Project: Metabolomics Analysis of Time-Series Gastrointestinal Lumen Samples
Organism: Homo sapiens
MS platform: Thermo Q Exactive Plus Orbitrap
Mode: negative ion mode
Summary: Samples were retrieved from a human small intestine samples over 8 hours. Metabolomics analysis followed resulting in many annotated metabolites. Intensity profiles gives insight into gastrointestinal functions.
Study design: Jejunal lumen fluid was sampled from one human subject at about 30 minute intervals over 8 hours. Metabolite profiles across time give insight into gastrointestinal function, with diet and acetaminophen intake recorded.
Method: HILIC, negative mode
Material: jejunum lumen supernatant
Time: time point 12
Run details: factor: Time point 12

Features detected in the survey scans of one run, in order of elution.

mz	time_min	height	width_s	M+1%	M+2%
517.2194	5.90	1.1e5	2	25	31
275.1030	5.90	8.4e4	3	15	-
194.0445	5.92	2.7e5	4	10	-
296.0990	5.92	1.7e5	3	11	-
335.1508	5.92	1.6e5	2	36	-
160.0600	5.92	1.2e5	9	8	-
227.0549	5.92	8.1e4	7	-	-
405.2343	5.92	7.7e4	3	23	-
308.6342	5.93	4.0e5	2	36	-
460.2692	5.93	2.5e5	3	28	-
505.2432	5.93	7.5e4	2	25	-
112.9840	5.94	3.5e5	8	-	-
61.9868	5.94	2.6e5	9	-	-
465.2478	5.94	1.9e5	2	21	-
84.0075	5.94	1.0e5	8	-	-
478.3159	5.94	2.2e5	3	30	4
348.1766	5.94	1.4e5	3	55	-
163.0597	5.94	1.1e5	4	-	-
165.0178	5.94	9.4e4	24	12	-
140.9844	5.94	8.2e4	2	-	-
132.8663	5.94	5.6e5	5	-	-
100.9320	5.94	3.5e5	1	-	-
275.1128	5.94	1.1e5	25	21	-
190.9271	5.94	8.3e4	33	-	-
136.8615	5.95	1.8e5	35	-	-
526.2466	5.95	1.1e5	3	-	-
491.2849	5.95	8.4e4	2	28	-
116.9269	5.96	2.7e5	3	-	-
325.0300	5.96	1.6e5	2	27	-
423.0590	5.96	1.5e5	2	17	-
489.2691	5.96	1.3e5	2	22	-
711.3408	5.96	1.0e5	2	42	19
527.2119	5.96	9.4e4	2	28	-
65.0129	5.96	1.4e5	2	-	-
555.3094	5.98	1.4e5	2	26	-
480.2950	5.98	1.0e5	3	-	-
350.1498	5.98	8.7e4	2	-	-
553.2275	5.99	3.4e5	2	32	5
97.0027	5.99	2.6e5	4	5	-
551.3210	6.00	5.1e5	3	34	7
470.2968	6.00	3.8e5	2	24	-
506.2737	6.00	8.1e4	3	-	-
100.9320	6.00	3.5e5	5	-	-
595.3836	6.00	1.6e5	3	50	-
181.0703	6.00	1.1e5	41	-	-
570.3092	6.00	9.8e4	3	34	-
183.0146	6.00	9.2e4	7	-	-
325.9348	6.00	9.0e4	11	-	-
87.0072	6.00	8.6e4	19	-	-
294.6184	6.00	8.5e4	3	33	-
140.0086	6.01	6.1e5	4	-	-
287.6107	6.01	1.5e5	2	28	-
498.3282	6.01	1.4e5	2	25	-
114.0293	6.01	1.3e5	7	-	-
457.0808	6.01	8.0e4	5	-	-
663.3735	6.02	1.6e5	3	34	-
723.3798	6.02	1.4e5	2	36	-
99.0184	6.02	8.9e4	10	-	-
97.0027	6.03	2.5e5	9	-	-
309.6420	6.04	1.3e5	2	34	-
489.1503	6.04	9.9e4	4	26	-
548.2286	6.04	9.4e4	3	32	-
262.6195	6.05	3.7e5	2	31	-
221.9017	6.05	7.6e4	32	-	-
115.9191	6.05	1.3e5	2	-	-
132.8663	6.06	4.8e5	6	-	-
286.6029	6.06	1.6e5	2	28	-
419.2274	6.06	4.7e5	3	21	4
116.9269	6.06	2.9e5	10	-	-
491.2273	6.06	2.3e5	3	28	-
61.9868	6.06	1.8e5	3	-	-
489.2691	6.06	1.4e5	2	26	-
250.0184	6.06	9.4e4	11	-	-
112.9840	6.07	3.2e5	4	-	-
455.2273	6.07	1.1e5	3	24	-
547.1442	6.07	9.6e4	2	32	-
75.0072	6.07	8.4e4	35	-	-
510.2516	6.08	2.5e5	2	32	-
287.6107	6.08	1.9e5	2	19	-
657.3302	6.08	1.4e5	3	39	-
368.1336	6.09	1.6e5	2	21	-
489.2116	6.09	1.3e5	2	25	-
441.1751	6.09	1.2e5	2	25	-
414.1393	6.09	9.8e4	2	21	-
94.9792	6.10	4.9e5	3	-	-
338.1478	6.10	1.9e5	2	13	29
363.0796	6.10	1.8e5	2	-	-
357.1819	6.10	1.2e5	2	37	-
277.0238	6.10	1.2e5	2	-	-
481.2065	6.10	1.1e5	4	24	-
421.2583	6.10	1.0e5	3	32	-
549.1462	6.10	8.5e4	3	26	-
465.2479	6.11	5.3e5	2	28	5
413.2756	6.11	1.2e5	2	22	-
342.1732	6.11	1.2e5	3	23	-
140.9845	6.11	9.9e4	10	-	-
87.0072	6.11	8.1e4	12	-	-
503.0816	6.11	7.8e4	2	21	-
429.2116	6.11	7.6e4	2	24	-
180.0513	6.11	3.3e5	2	7	-
